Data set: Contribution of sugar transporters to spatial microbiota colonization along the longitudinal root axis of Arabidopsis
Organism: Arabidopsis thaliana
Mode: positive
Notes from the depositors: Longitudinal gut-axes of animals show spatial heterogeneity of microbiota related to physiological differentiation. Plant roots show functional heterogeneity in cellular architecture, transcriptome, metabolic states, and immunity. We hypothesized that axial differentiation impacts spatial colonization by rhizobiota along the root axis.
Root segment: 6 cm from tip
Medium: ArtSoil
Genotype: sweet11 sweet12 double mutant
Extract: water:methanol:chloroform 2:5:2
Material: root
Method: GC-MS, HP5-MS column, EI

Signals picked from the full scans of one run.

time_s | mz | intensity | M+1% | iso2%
659 | 81.0 | 1.8e3 | - | -
660 | 123.1 | 3.7e3 | - | -
660 | 67.0 | 2.2e3 | - | -
660 | 109.0 | 2.2e3 | - | -
660 | 97.1 | 5.7e3 | - | -
660 | 95.0 | 1.7e3 | - | -
661 | 174.1 | 1.2e4 | 21 | 11
661 | 200.0 | 1.9e3 | - | -
661 | 86.0 | 1.8e3 | - | -
661 | 103.0 | 8.0e3 | - | -
661 | 161.1 | 7.8e3 | 16 | 16
661 | 145.0 | 2.1e3 | - | -
662 | 128.0 | 4.4e3 | - | -
662 | 146.0 | 3.9e3 | - | -
662 | 88.0 | 3.0e3 | - | -
662 | 105.0 | 1.8e3 | - | -
662 | 111.0 | 1.1e4 | 13 | -
662 | 243.1 | 6.8e3 | 25 | 14
662 | 115.0 | 6.7e3 | - | -
662 | 101.0 | 6.3e3 | - | -
662 | 100.1 | 6.0e3 | - | -
662 | 172.0 | 4.5e3 | - | -
662 | 83.0 | 3.5e3 | - | -
662 | 159.0 | 3.3e3 | - | -
662 | 89.0 | 1.9e3 | - | -
662 | 204.1 | 1.7e3 | - | -
662 | 141.1 | 6.2e3 | - | -
662 | 275.1 | 6.0e3 | 25 | 9
662 | 129.0 | 3.6e3 | - | -
662 | 185.1 | 3.4e3 | 22 | 17
662 | 217.0 | 2.4e3 | - | -
662 | 204.0 | 1.8e3 | - | -
662 | 143.0 | 2.0e3 | - | -
664 | 355.0 | 2.9e3 | 39 | 27
664 | 222.0 | 2.2e3 | - | -
664 | 221.0 | 7.8e3 | - | -
664 | 341.0 | 4.7e3 | 33 | 21
664 | 517.2 | 2.2e3 | 46 | -
666 | 81.0 | 2.5e3 | - | -
667 | 129.0 | 1.4e4 | - | -
667 | 229.1 | 1.2e4 | 26 | -
667 | 109.1 | 1.1e4 | - | -
667 | 96.1 | 8.7e3 | - | -
667 | 132.0 | 8.3e3 | - | -
667 | 113.1 | 7.4e3 | 16 | -
667 | 201.1 | 7.2e3 | 16 | 10
667 | 95.1 | 6.2e3 | - | -
667 | 70.0 | 5.8e3 | - | -
667 | 71.0 | 4.6e3 | - | -
667 | 126.0 | 4.0e3 | - | -
667 | 185.0 | 3.9e3 | - | -
667 | 172.1 | 3.2e3 | - | -
667 | 128.0 | 3.2e3 | - | -
667 | 137.1 | 3.2e3 | - | -
667 | 101.0 | 2.5e3 | - | -
667 | 82.1 | 2.3e3 | - | -
667 | 227.1 | 2.1e3 | - | -
667 | 228.1 | 1.8e3 | - | -
667 | 72.1 | 7.1e3 | - | -
667 | 121.1 | 6.4e3 | - | -
667 | 173.1 | 6.2e3 | - | -
667 | 214.1 | 5.9e3 | - | -
667 | 116.0 | 4.1e3 | - | -
667 | 87.0 | 3.9e3 | - | -
667 | 115.0 | 3.2e3 | - | -
667 | 61.0 | 3.1e3 | - | -
667 | 93.0 | 2.5e3 | - | -
667 | 67.0 | 2.4e3 | - | -
667 | 110.0 | 2.2e3 | - | -
667 | 89.0 | 1.8e3 | - | -
667 | 105.0 | 1.8e3 | - | -
667 | 171.1 | 2.6e3 | - | -
667 | 244.1 | 2.0e3 | - | -
668 | 191.1 | 9.2e3 | 23 | -
669 | 142.1 | 5.3e3 | - | -
669 | 146.1 | 2.4e3 | - | -
669 | 86.0 | 1.8e3 | - | -
669 | 102.0 | 1.7e3 | - | -
669 | 175.1 | 3.6e3 | - | -
669 | 289.1 | 1.8e3 | 32 | -
669 | 268.0 | 2.3e3 | - | -
669 | 267.1 | 5.6e3 | - | -
669 | 349.1 | 2.5e3 | 23 | -
670 | 369.1 | 2.7e3 | 32 | -
670 | 217.0 | 3.2e3 | - | -
670 | 205.0 | 2.4e3 | - | -
671 | 221.1 | 5.1e3 | - | -
671 | 355.0 | 1.7e3 | 40 | 28
671 | 341.0 | 2.8e3 | 33 | -
672 | 114.1 | 2.3e3 | - | -
674 | 128.1 | 5.9e3 | - | -
674 | 176.1 | 1.4e4 | 17 | 10
674 | 348.1 | 2.2e3 | - | -
674 | 293.1 | 1.9e3 | - | -
674 | 217.1 | 1.3e4 | - | -
674 | 61.0 | 2.3e3 | - | -
674 | 208.0 | 2.1e3 | - | -
675 | 292.1 | 4.5e3 | - | -
675 | 189.1 | 4.4e3 | - | -
675 | 190.0 | 3.1e3 | - | -
675 | 172.0 | 2.6e3 | - | -
675 | 221.0 | 2.6e3 | - | -
675 | 160.0 | 2.3e3 | - | -
675 | 205.0 | 2.1e3 | - | -
675 | 117.0 | 1.0e4 | 16 | 20
675 | 306.1 | 7.3e3 | 33 | 14
675 | 216.1 | 6.7e3 | - | -
675 | 334.1 | 4.7e3 | 27 | 16
675 | 163.1 | 3.8e3 | - | -
675 | 70.0 | 3.4e3 | - | -
675 | 132.0 | 3.3e3 | - | -
675 | 349.1 | 3.0e3 | 32 | -
675 | 115.0 | 3.0e3 | - | -
675 | 142.0 | 4.3e3 | - | -
675 | 245.0 | 3.0e3 | - | -
675 | 244.0 | 2.6e3 | - | -
675 | 133.0 | 1.0e4 | - | -
675 | 135.0 | 2.0e3 | - | -
676 | 72.1 | 6.0e3 | - | -
676 | 273.1 | 2.6e3 | - | -
676 | 99.0 | 1.9e3 | - | -
676 | 121.5 | 8.1e3 | - | -
676 | 154.1 | 3.8e3 | - | -
676 | 86.0 | 2.7e3 | - | -
676 | 141.0 | 2.0e3 | - | -
676 | 113.0 | 1.8e3 | - | -
676 | 71.0 | 1.8e3 | - | -
676 | 214.0 | 3.9e3 | - | -
676 | 228.1 | 3.0e3 | - | -
676 | 112.0 | 2.5e3 | - | -
676 | 170.0 | 1.6e3 | - | -
676 | 140.0 | 6.4e3 | - | -
676 | 93.4 | 2.1e3 | - | -
676 | 67.0 | 2.0e3 | - | -
676 | 107.7 | 1.6e3 | - | -
676 | 129.0 | 4.2e3 | - | -
677 | 237.1 | 3.1e3 | - | -
677 | 159.0 | 2.9e3 | - | -
677 | 116.0 | 2.3e3 | - | -
677 | 283.1 | 2.2e3 | - | -
677 | 276.1 | 5.3e3 | 22 | 14
677 | 186.0 | 5.0e3 | 20 | -
677 | 173.1 | 1.7e3 | - | -
677 | 297.1 | 2.2e3 | - | -
677 | 198.0 | 1.6e3 | - | -
679 | 144.1 | 2.1e3 | - | -
679 | 355.0 | 2.1e3 | 38 | 29
679 | 144.9 | 1.8e3 | - | -
680 | 86.0 | 8.8e3 | - | -
680 | 216.0 | 7.0e3 | - | -
680 | 221.0 | 6.5e3 | 25 | 16
680 | 100.0 | 6.4e3 | - | -
680 | 142.0 | 5.1e3 | - | -
680 | 172.1 | 4.2e3 | - | -
680 | 146.1 | 3.5e3 | - | -
680 | 247.1 | 2.7e3 | - | -
680 | 214.0 | 2.1e3 | - | -
680 | 341.0 | 2.0e3 | - | -
680 | 217.0 | 1.9e3 | - | -
680 | 68.0 | 1.6e3 | - | -
680 | 246.1 | 6.9e3 | - | -
680 | 143.0 | 6.5e3 | - | -
682 | 299.0 | 1.9e3 | - | -
683 | 144.1 | 4.5e3 | - | -
683 | 213.1 | 1.5e4 | 22 | -
683 | 111.1 | 1.3e4 | 14 | 26
683 | 131.0 | 1.1e4 | - | -
683 | 115.1 | 1.1e4 | - | -
683 | 139.1 | 9.7e3 | 16 | 24
683 | 95.0 | 3.8e3 | - | -
683 | 85.0 | 3.5e3 | - | -
683 | 87.0 | 2.9e3 | - | -
683 | 228.1 | 1.9e3 | - | -
683 | 257.1 | 1.9e3 | - | -
683 | 101.0 | 1.8e3 | - | -
683 | 145.0 | 1.8e3 | - | -
683 | 143.0 | 1.0e4 | - | -
683 | 216.1 | 8.2e3 | - | -
683 | 109.1 | 8.0e3 | - | -
683 | 132.0 | 7.6e3 | - | -
683 | 96.1 | 4.2e3 | - | -
683 | 116.0 | 3.2e3 | - | -
683 | 201.1 | 3.0e3 | 21 | -
683 | 252.0 | 1.8e3 | - | -
683 | 81.0 | 1.6e3 | - | -
684 | 215.1 | 4.7e3 | - | -
684 | 217.1 | 4.1e3 | - | -
684 | 129.1 | 3.1e3 | - | -
684 | 100.0 | 2.6e3 | - | -
684 | 185.0 | 2.0e3 | - | -
684 | 329.0 | 1.8e3 | 35 | -
684 | 314.1 | 1.5e4 | 31 | 16
684 | 171.0 | 5.2e3 | - | -
684 | 199.0 | 1.7e3 | - | -
685 | 106.0 | 1.8e3 | - | -
687 | 128.0 | 1.6e3 | - | -
687 | 107.0 | 4.2e3 | - | -
688 | 278.2 | 1.3e4 | 25 | 8
688 | 221.1 | 5.9e3 | - | -
688 | 341.0 | 1.9e3 | - | -
688 | 222.0 | 1.8e3 | - | -
688 | 247.0 | 1.7e3 | 22 | -
688 | 120.0 | 2.0e3 | - | -
689 | 243.1 | 2.8e3 | 25 | -
689 | 245.0 | 2.0e3 | 28 | -
689 | 271.0 | 1.6e3 | - | -
691 | 342.1 | 9.0e3 | - | -
691 | 343.1 | 3.7e3 | - | -
691 | 327.0 | 2.1e3 | 35 | 25
691 | 344.1 | 1.6e3 | 28 | -
692 | 205.0 | 3.5e3 | - | -
692 | 447.1 | 3.0e3 | 48 | 28
692 | 146.0 | 1.8e3 | - | -
692 | 292.1 | 5.2e3 | 30 | 20
692 | 220.0 | 3.0e3 | - | -
692 | 217.1 | 2.9e3 | - | -
692 | 83.1 | 4.2e3 | - | -
692 | 317.1 | 2.1e3 | - | -
693 | 231.1 | 2.9e3 | - | -
693 | 191.0 | 3.6e3 | - | -
695 | 228.0 | 1.7e3 | 23 | -
696 | 220.1 | 1.8e3 | - | -
696 | 218.1 | 1.8e3 | - | -
696 | 243.2 | 5.8e3 | 23 | -
697 | 207.0 | 1.3e4 | 23 | 19
697 | 355.1 | 6.1e3 | 38 | 23
697 | 281.0 | 4.1e3 | - | -
698 | 295.1 | 9.2e3 | 33 | 16
698 | 341.0 | 7.6e3 | 28 | 21
698 | 324.9 | 2.2e3 | - | -
698 | 267.0 | 3.6e3 | 31 | -
698 | 219.1 | 3.9e3 | - | -
699 | 215.1 | 1.9e3 | - | -
700 | 83.1 | 3.4e3 | - | -
700 | 159.0 | 2.4e3 | - | -
701 | 143.0 | 1.7e3 | - | -
701 | 130.0 | 1.4e4 | - | -
701 | 115.0 | 5.3e3 | - | -
701 | 232.1 | 4.7e3 | 23 | 11
701 | 257.0 | 1.8e3 | - | -
701 | 292.1 | 6.2e3 | 28 | 14
701 | 362.2 | 5.4e3 | 34 | 15
701 | 220.1 | 3.8e3 | - | -
701 | 305.1 | 2.5e3 | 29 | -
702 | 205.0 | 3.3e3 | - | -
702 | 102.0 | 1.9e3 | - | -
702 | 204.0 | 5.0e3 | - | -
704 | 383.1 | 3.4e3 | 32 | -
704 | 83.0 | 2.5e3 | - | -
704 | 201.0 | 2.0e3 | - | -
704 | 169.0 | 1.8e3 | - | -
705 | 447.1 | 3.0e3 | 33 | 28
705 | 129.0 | 4.0e3 | - | -
705 | 156.0 | 2.8e3 | - | -
705 | 257.0 | 1.8e3 | - | -
705 | 304.0 | 1.6e3 | - | -
705 | 198.0 | 3.7e3 | - | -
705 | 247.1 | 2.1e3 | - | -
705 | 288.0 | 1.9e3 | 27 | -
707 | 185.0 | 1.7e3 | - | -
707 | 70.1 | 4.6e3 | - | -
707 | 110.0 | 4.5e3 | - | -
707 | 221.0 | 1.7e3 | - | -
707 | 224.0 | 3.4e3 | - | -
707 | 100.0 | 3.1e3 | - | -
708 | 205.0 | 1.7e3 | - | -
708 | 299.1 | 9.5e3 | 26 | 18
708 | 115.0 | 4.2e3 | - | -
708 | 315.0 | 3.1e3 | 34 | 15
708 | 132.0 | 6.3e3 | - | -
708 | 116.0 | 3.8e3 | - | -
708 | 102.0 | 3.6e3 | - | -
708 | 71.0 | 2.1e3 | - | -
708 | 144.0 | 2.0e3 | - | -
708 | 159.0 | 2.0e3 | - | -
708 | 65.0 | 1.8e3 | - | -
708 | 250.1 | 8.2e3 | 21 | -
708 | 84.0 | 6.8e3 | - | -
708 | 105.0 | 5.6e3 | - | -
708 | 146.1 | 5.2e3 | - | -
708 | 103.0 | 5.1e3 | - | -
708 | 104.0 | 3.6e3 | - | -
708 | 91.0 | 7.6e3 | - | -
708 | 118.0 | 2.4e3 | - | -
708 | 114.0 | 2.1e3 | - | -
709 | 117.0 | 4.7e3 | - | -
709 | 153.0 | 2.4e3 | - | -
709 | 173.0 | 1.9e3 | - | -
709 | 272.1 | 4.1e3 | 31 | 12
709 | 83.0 | 2.1e3 | - | -
709 | 243.1 | 1.7e3 | - | -
710 | 184.0 | 8.4e3 | - | -
710 | 369.1 | 3.4e3 | 33 | 14
713 | 85.0 | 1.6e3 | - | -
713 | 71.1 | 2.0e3 | - | -
715 | 159.1 | 1.1e4 | 16 | 11
716 | 116.0 | 5.5e3 | - | -
716 | 177.0 | 2.1e3 | - | -
716 | 143.0 | 1.7e3 | - | -
716 | 117.0 | 8.0e3 | - | -
716 | 205.1 | 6.8e3 | 21 | -
716 | 191.0 | 2.7e3 | - | -
716 | 306.1 | 9.0e3 | 28 | 16
716 | 234.1 | 4.4e3 | 24 | 12
716 | 231.0 | 2.1e3 | - | -
716 | 71.0 | 2.6e3 | - | -
717 | 218.1 | 3.3e3 | - | -
717 | 217.1 | 6.9e3 | - | -
718 | 173.0 | 3.2e3 | - | -
718 | 289.1 | 3.1e3 | 23 | -
718 | 155.1 | 7.0e3 | - | -
718 | 125.0 | 3.6e3 | - | -
719 | 129.0 | 2.5e3 | - | -
719 | 211.0 | 3.5e3 | 24 | 18
719 | 227.1 | 3.0e3 | 27 | -
719 | 344.1 | 1.8e3 | - | -
720 | 283.0 | 1.6e3 | 25 | -
722 | 156.0 | 6.7e3 | - | -
722 | 157.0 | 2.9e3 | - | -
722 | 254.0 | 1.7e3 | - | -
723 | 327.1 | 3.3e3 | - | -
725 | 244.1 | 1.8e3 | - | -
725 | 217.1 | 5.5e3 | - | -
728 | 70.0 | 2.8e3 | - | -
728 | 143.0 | 1.8e3 | - | -
728 | 142.1 | 8.0e3 | - | -
731 | 129.1 | 1.5e4 | - | -
731 | 113.0 | 3.1e3 | - | -
731 | 205.1 | 2.7e3 | - | -
731 | 203.0 | 2.6e3 | - | -
731 | 116.0 | 1.8e3 | - | -
731 | 102.0 | 1.8e3 | - | -
731 | 99.0 | 1.7e3 | - | -
731 | 218.1 | 1.5e4 | 27 | 15
731 | 100.0 | 1.3e4 | - | -
731 | 363.2 | 1.0e4 | 40 | 16
731 | 133.0 | 9.8e3 | - | -
731 | 204.1 | 9.7e3 | - | -
731 | 258.1 | 9.2e3 | 27 | 13
731 | 140.0 | 5.1e3 | - | -
731 | 221.0 | 4.8e3 | 24 | -
731 | 72.0 | 4.5e3 | - | -
731 | 320.1 | 4.3e3 | 35 | 18
731 | 117.0 | 3.9e3 | - | -
731 | 132.0 | 3.9e3 | - | -
731 | 115.0 | 3.8e3 | - | -
731 | 174.1 | 3.4e3 | - | -
731 | 101.0 | 3.3e3 | - | -
731 | 114.0 | 3.3e3 | - | -
731 | 202.1 | 2.6e3 | - | -
731 | 85.0 | 2.6e3 | - | -
731 | 61.0 | 2.0e3 | - | -
731 | 216.0 | 1.9e3 | - | -
731 | 86.0 | 1.8e3 | - | -
731 | 112.0 | 1.7e3 | - | -
731 | 150.0 | 1.7e3 | - | -
731 | 172.0 | 1.6e3 | - | -
731 | 228.0 | 1.6e3 | - | -
731 | 245.2 | 4.5e3 | - | -
731 | 274.1 | 4.0e3 | - | -
731 | 159.0 | 1.9e3 | - | -
731 | 244.0 | 1.8e3 | - | -
731 | 214.0 | 1.8e3 | - | -
731 | 217.0 | 4.3e3 | - | -
732 | 146.0 | 2.6e3 | - | -
733 | 267.1 | 1.1e4 | 26 | 12
733 | 223.1 | 7.8e3 | 23 | -
733 | 193.0 | 5.1e3 | 22 | 11
733 | 282.1 | 3.6e3 | - | -
734 | 262.1 | 4.8e3 | 27 | -
737 | 218.1 | 1.1e4 | 21 | 11
737 | 192.1 | 6.9e3 | - | -
737 | 221.0 | 1.8e3 | - | -
737 | 281.0 | 3.0e3 | - | -
738 | 231.1 | 3.7e3 | 26 | 19
740 | 213.0 | 1.8e3 | - | -
740 | 172.0 | 1.8e3 | - | -
740 | 190.0 | 1.7e3 | - | -
740 | 188.1 | 1.3e4 | - | -
740 | 216.1 | 5.8e3 | - | -
740 | 231.1 | 3.3e3 | - | -
740 | 189.0 | 3.1e3 | - | -
740 | 303.1 | 3.1e3 | - | -
740 | 218.1 | 2.7e3 | - | -
740 | 217.1 | 3.1e3 | - | -
741 | 333.1 | 2.3e3 | 36 | 15
741 | 197.0 | 1.7e3 | - | -
741 | 174.1 | 8.9e3 | 22 | 11
741 | 204.1 | 3.9e3 | - | -
741 | 86.0 | 1.8e3 | - | -
742 | 397.2 | 6.0e3 | 31 | 12
742 | 377.1 | 4.5e3 | 26 | -
743 | 84.0 | 2.0e3 | - | -
743 | 226.1 | 2.6e3 | - | -
743 | 95.0 | 1.9e3 | - | -
743 | 132.0 | 7.8e3 | - | -
743 | 145.1 | 3.9e3 | - | -
743 | 129.0 | 6.6e3 | - | -
743 | 173.0 | 2.2e3 | - | -
743 | 146.0 | 2.0e3 | - | -
